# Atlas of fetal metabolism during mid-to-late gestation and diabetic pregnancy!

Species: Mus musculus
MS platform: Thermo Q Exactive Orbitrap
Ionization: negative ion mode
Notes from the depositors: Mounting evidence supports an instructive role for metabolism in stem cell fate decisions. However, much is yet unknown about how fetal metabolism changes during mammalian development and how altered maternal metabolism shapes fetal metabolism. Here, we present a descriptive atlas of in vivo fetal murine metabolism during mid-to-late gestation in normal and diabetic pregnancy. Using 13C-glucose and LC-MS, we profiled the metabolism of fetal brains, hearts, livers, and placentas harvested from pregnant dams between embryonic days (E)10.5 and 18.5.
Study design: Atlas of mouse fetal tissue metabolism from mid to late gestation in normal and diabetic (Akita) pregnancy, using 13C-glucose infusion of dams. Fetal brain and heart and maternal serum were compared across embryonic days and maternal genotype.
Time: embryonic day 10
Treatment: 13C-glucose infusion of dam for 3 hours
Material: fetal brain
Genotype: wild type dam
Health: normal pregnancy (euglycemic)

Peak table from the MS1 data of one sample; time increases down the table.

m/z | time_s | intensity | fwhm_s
183.0650 | 151 | 2.6e4 | 32
152.0703 | 151 | 2.3e4 | 255
127.0499 | 151 | 2.2e4 | 67
304.0778 | 151 | 2.1e4 | 19
116.9330 | 154 | 2.7e5 | 25
132.8664 | 154 | 2.0e5 | 32
134.8637 | 154 | 1.4e5 | 28
107.9327 | 154 | 1.3e5 | 35
156.9950 | 154 | 1.2e5 | 25
125.8987 | 154 | 1.1e5 | 38
99.0073 | 154 | 6.7e4 | 47
203.8679 | 154 | 6.6e4 | 16
221.7995 | 154 | 5.8e4 | 22
136.8617 | 154 | 5.4e4 | 28
146.9247 | 154 | 4.7e4 | 25
198.8639 | 154 | 4.6e4 | 22
111.0074 | 154 | 4.3e4 | 35
225.7950 | 154 | 4.3e4 | 25
296.7619 | 154 | 2.4e4 | 16
285.7989 | 154 | 2.2e4 | 16
141.0542 | 154 | 2.1e4 | 32
114.0546 | 154 | 1.8e4 | 96
88.0026 | 154 | 1.6e4 | 103
194.8674 | 158 | 2.6e5 | 22
196.8657 | 158 | 2.2e5 | 22
214.8317 | 158 | 1.5e5 | 22
203.8332 | 158 | 1.4e5 | 25
121.0388 | 158 | 1.4e5 | 25
205.8313 | 158 | 1.4e5 | 25
212.8336 | 158 | 1.4e5 | 25
361.0450 | 158 | 1.1e5 | 54
223.7973 | 158 | 7.0e4 | 19
216.8292 | 158 | 5.5e4 | 22
294.7641 | 158 | 5.5e4 | 16
205.8658 | 158 | 5.3e4 | 16
127.8960 | 158 | 4.7e4 | 41
292.7665 | 158 | 3.3e4 | 16
280.3184 | 158 | 2.6e4 | 22
191.0912 | 158 | 2.3e4 | 93
166.0600 | 158 | 2.0e4 | 83
188.0340 | 158 | 1.9e4 | 44
125.0341 | 161 | 2.5e5 | 38
242.9820 | 161 | 1.8e5 | 41
120.9945 | 161 | 1.4e5 | 29
207.8291 | 161 | 5.1e4 | 25
141.0178 | 161 | 2.3e4 | 47
181.0131 | 161 | 2.2e4 | 25
114.9003 | 161 | 2.1e4 | 32
219.0868 | 161 | 2.0e4 | 87
151.0499 | 164 | 9.4e4 | 29
237.0906 | 164 | 9.0e4 | 127
182.9377 | 164 | 8.3e4 | 47
121.0748 | 164 | 2.2e4 | 13
312.0103 | 164 | 1.9e4 | 74
111.0438 | 164 | 1.8e4 | 29
426.2846 | 164 | 1.8e4 | 35
127.0134 | 164 | 1.7e4 | 93
176.0374 | 167 | 1.1e5 | 44
194.0117 | 167 | 7.2e4 | 38
147.0649 | 167 | 5.9e4 | 47
170.0810 | 167 | 5.0e4 | 66
161.0806 | 167 | 5.0e4 | 70
182.9297 | 167 | 4.0e4 | 66
144.0652 | 167 | 3.8e4 | 67
208.0943 | 167 | 2.2e4 | 38
80.0103 | 167 | 1.4e4 | 51
211.0365 | 170 | 6.2e4 | 35
232.1181 | 170 | 3.2e4 | 51
272.0180 | 170 | 2.4e4 | 126
167.0465 | 170 | 2.1e4 | 32
168.0571 | 170 | 2.0e4 | 211
271.0945 | 170 | 1.3e4 | 16
177.0216 | 173 | 4.4e4 | 35
188.0012 | 173 | 2.6e4 | 19
215.0462 | 173 | 2.6e4 | 145
203.0551 | 173 | 1.5e4 | 97
250.1441 | 173 | 1.5e4 | 77
85.0281 | 177 | 1.7e5 | 51
199.0600 | 177 | 1.1e5 | 19
155.0700 | 177 | 7.5e4 | 22
119.0700 | 177 | 7.5e4 | 32
138.0546 | 177 | 6.9e4 | 45
192.0324 | 177 | 6.8e4 | 48
154.0621 | 177 | 4.7e4 | 16
151.0057 | 177 | 3.0e4 | 38
290.0285 | 177 | 3.0e4 | 126
166.0456 | 177 | 2.5e4 | 99
187.1075 | 177 | 2.4e4 | 64
182.9439 | 177 | 1.8e4 | 16
114.0672 | 177 | 1.4e4 | 45
169.0164 | 177 | 1.4e4 | 19
172.0966 | 180 | 1.3e5 | 61
183.0293 | 180 | 1.0e5 | 35
162.0296 | 180 | 9.3e4 | 32
263.0434 | 180 | 4.9e4 | 26
137.0342 | 180 | 4.3e4 | 51
188.9382 | 180 | 3.7e4 | 106
397.1717 | 180 | 3.3e4 | 22
160.0965 | 180 | 3.3e4 | 54
713.3555 | 180 | 2.9e4 | 19
